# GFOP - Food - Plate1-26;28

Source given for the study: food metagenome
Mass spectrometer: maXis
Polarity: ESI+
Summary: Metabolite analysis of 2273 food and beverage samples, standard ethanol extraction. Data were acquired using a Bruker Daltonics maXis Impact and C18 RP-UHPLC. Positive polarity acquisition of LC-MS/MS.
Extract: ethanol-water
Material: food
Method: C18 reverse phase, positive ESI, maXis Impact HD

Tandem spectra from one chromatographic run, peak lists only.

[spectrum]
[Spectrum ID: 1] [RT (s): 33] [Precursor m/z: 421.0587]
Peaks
124.038 ... 10; 180.991 ... 4; 205.002 ... 4; 215.018 ... 17;
229.031 ... 100; 230.034 ... 10; 231.083 ... 13

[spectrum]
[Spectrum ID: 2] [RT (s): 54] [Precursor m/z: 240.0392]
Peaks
68.999 ... 7; 111.006 ... 59; 115.039 ... 19; 120.008 ... 32;
124.996 ... 6; 129.018 ... 36; 133.049 ... 26; 139.002 ... 100;
140.987 ... 8; 157.015 ... 21; 157.048 ... 53; 158.054 ... 8;
177.011 ... 8; 205.002 ... 8

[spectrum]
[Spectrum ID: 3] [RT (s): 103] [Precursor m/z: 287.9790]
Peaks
111.044 ... 5; 119.049 ... 8; 123.044 ... 66; 135.044 ... 4;
139.039 ... 100; 143.049 ... 5; 147.044 ... 32; 151.039 ... 4;
161.060 ... 19; 163.037 ... 3; 165.054 ... 8; 179.070 ... 6;
189.054 ... 7; 207.065 ... 12

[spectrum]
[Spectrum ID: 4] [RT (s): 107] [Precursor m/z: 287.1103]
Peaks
95.050 ... 3; 111.043 ... 8; 119.048 ... 10; 123.044 ... 70;
133.066 ... 5; 135.044 ... 4; 139.039 ... 100; 143.048 ... 6;
147.043 ... 27; 151.041 ... 6; 161.060 ... 17; 165.053 ... 10;
179.069 ... 7; 207.067 ... 10

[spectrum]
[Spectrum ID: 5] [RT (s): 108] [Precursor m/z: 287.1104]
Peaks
111.045 ... 5; 115.055 ... 3; 119.050 ... 5; 123.043 ... 58;
137.024 ... 3; 139.039 ... 100; 143.049 ... 5; 147.044 ... 30;
153.053 ... 3; 161.059 ... 15; 165.055 ... 9; 179.070 ... 5;
189.054 ... 3; 207.065 ... 9

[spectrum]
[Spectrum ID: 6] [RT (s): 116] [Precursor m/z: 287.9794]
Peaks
111.041 ... 7; 113.962 ... 8; 123.045 ... 76; 137.022 ... 6;
137.059 ... 7; 139.039 ... 100; 143.048 ... 6; 147.043 ... 36;
151.043 ... 6; 161.059 ... 13; 163.042 ... 6; 165.059 ... 8;
179.071 ... 12; 207.064 ... 16

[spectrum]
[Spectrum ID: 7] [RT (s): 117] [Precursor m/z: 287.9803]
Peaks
123.043 ... 32; 135.045 ... 7; 137.062 ... 6; 139.038 ... 100;
147.044 ... 29; 161.059 ... 7; 165.055 ... 6; 179.076 ... 5;
207.066 ... 13

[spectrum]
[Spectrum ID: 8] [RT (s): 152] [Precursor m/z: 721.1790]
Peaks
271.061 ... 9; 283.057 ... 5; 287.059 ... 5; 313.073 ... 28;
407.079 ... 42; 408.070 ... 5; 419.073 ... 4; 541.119 ... 11;
542.110 ... 6; 559.125 ... 100; 560.129 ... 39; 561.129 ... 7;
622.033 ... 4; 721.176 ... 18

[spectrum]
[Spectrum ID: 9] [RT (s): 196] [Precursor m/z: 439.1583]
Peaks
139.039 ... 31; 271.060 ... 47; 272.064 ... 100; 273.017 ... 5;
273.065 ... 80; 274.068 ... 100; 275.068 ... 20; 439.157 ... 77

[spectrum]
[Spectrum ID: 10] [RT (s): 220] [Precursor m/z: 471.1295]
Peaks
156.078 ... 5; 271.060 ... 52; 272.065 ... 7; 309.076 ... 100;
310.079 ... 24; 311.082 ... 4; 324.993 ... 4; 353.088 ... 2;
376.989 ... 2; 394.992 ... 12; 395.999 ... 3

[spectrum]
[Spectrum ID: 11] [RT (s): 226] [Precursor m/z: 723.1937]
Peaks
147.041 ... 6; 247.065 ... 6; 255.061 ... 7; 271.063 ... 21;
283.060 ... 100; 284.064 ... 15; 391.083 ... 7; 409.092 ... 37;
410.093 ... 12; 421.093 ... 9; 435.105 ... 19; 436.113 ... 12;
445.111 ... 19; 571.141 ... 18

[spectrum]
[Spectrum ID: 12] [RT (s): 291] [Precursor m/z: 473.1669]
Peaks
99.046 ... 5; 127.038 ... 10; 139.033 ... 5; 145.052 ... 11;
159.028 ... 6; 207.102 ... 6; 225.112 ... 100; 226.114 ... 15
